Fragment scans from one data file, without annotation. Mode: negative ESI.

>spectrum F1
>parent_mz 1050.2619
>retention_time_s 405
m/z|int %
1050.262|100.0

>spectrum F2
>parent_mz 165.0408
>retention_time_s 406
m/z|int %
161.046|88.1
162.049|6.1
165.041|100.0

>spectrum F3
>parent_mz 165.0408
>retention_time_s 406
m/z|int %
74.991|4.2
149.010|84.5
165.041|100.0

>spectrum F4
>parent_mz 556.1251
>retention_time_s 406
m/z|int %
493.129|100.0
494.133|33.7
495.135|6.0
556.125|30.4

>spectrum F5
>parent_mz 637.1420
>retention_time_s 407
m/z|int %
202.079|16.2
637.143|100.0

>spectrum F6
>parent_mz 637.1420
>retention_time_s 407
m/z|int %
202.079|23.3
637.143|100.0

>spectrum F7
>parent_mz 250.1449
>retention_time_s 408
m/z|int %
250.145|100.0

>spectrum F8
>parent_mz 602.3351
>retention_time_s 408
m/z|int %
602.335|100.0

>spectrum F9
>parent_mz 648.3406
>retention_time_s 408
m/z|int %
533.265|100.0
602.335|81.4

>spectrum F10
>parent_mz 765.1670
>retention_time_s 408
m/z|int %
765.167|100.0

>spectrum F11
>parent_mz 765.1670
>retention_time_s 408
m/z|int %
579.118|18.9
599.124|25.0
765.166|100.0

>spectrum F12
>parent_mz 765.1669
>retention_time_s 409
m/z|int %
579.117|21.3
599.124|26.8
765.166|100.0

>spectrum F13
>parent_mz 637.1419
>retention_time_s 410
m/z|int %
202.079|11.6
491.106|5.6
617.136|7.4
637.142|100.0

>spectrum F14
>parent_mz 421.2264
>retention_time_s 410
m/z|int %
80.965|57.4
202.079|6.8
421.226|100.0

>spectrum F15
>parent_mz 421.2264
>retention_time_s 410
m/z|int %
80.965|63.0
202.079|7.4
421.227|100.0

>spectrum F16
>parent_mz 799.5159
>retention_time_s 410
m/z|int %
799.516|100.0

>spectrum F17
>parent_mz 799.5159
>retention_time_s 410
m/z|int %
150.069|28.8
194.058|48.9
202.079|20.7
399.254|100.0

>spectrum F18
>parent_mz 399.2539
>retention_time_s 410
m/z|int %
399.254|100.0

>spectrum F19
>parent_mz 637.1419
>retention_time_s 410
m/z|int %
202.079|24.5
637.142|100.0

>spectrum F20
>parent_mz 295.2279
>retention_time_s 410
m/z|int %
59.014|19.7
295.228|100.0

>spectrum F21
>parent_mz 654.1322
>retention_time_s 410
m/z|int %
654.132|100.0

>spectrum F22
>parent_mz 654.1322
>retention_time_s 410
m/z|int %
202.079|62.0
654.133|100.0

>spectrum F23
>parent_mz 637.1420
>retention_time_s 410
m/z|int %
637.142|100.0

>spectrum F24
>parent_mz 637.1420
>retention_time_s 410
m/z|int %
202.079|31.9
617.134|7.4
637.142|100.0

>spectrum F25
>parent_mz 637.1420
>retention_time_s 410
m/z|int %
202.079|36.5
637.142|100.0

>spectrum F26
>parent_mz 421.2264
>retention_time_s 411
m/z|int %
80.965|59.4
202.079|7.8
421.227|100.0

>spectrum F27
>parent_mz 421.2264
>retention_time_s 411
m/z|int %
80.965|57.7
202.079|4.4
421.227|100.0

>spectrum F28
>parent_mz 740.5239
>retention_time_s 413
m/z|int %
740.524|100.0

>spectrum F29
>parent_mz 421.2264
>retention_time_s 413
m/z|int %
80.965|55.2
202.079|4.9
421.227|100.0

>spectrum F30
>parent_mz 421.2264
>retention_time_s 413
m/z|int %
80.965|53.3
202.079|5.7
421.226|100.0

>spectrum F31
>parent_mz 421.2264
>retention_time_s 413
m/z|int %
80.965|55.3
421.227|100.0

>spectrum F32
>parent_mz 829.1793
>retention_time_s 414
m/z|int %
279.233|51.6
280.236|45.9
281.241|22.3
768.546|100.0
769.551|23.0
829.178|34.0

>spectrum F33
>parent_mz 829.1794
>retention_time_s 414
m/z|int %
829.179|100.0

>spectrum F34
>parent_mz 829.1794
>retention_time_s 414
m/z|int %
202.079|10.5
279.233|46.8
280.236|19.1
281.248|49.0
282.252|6.7
643.130|3.7
663.135|3.8
768.552|100.0
769.556|37.6
829.178|14.8

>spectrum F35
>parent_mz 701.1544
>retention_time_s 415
m/z|int %
202.079|16.0
555.117|8.5
681.147|6.3
701.154|100.0

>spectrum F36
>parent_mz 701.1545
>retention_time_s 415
m/z|int %
701.154|100.0

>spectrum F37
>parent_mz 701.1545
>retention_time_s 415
m/z|int %
77.907|5.1
202.079|10.7
535.111|4.1
555.119|7.9
575.124|4.0
681.147|6.2
701.154|100.0

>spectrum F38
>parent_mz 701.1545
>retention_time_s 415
m/z|int %
77.907|4.8
202.079|26.7
515.106|4.2
535.112|4.7
555.118|9.6
575.126|4.3
681.147|6.5
701.154|100.0

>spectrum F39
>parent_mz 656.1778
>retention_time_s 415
m/z|int %
254.058|90.6
269.045|20.7
524.111|100.0
593.182|31.8

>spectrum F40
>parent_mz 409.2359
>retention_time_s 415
m/z|int %
409.236|100.0
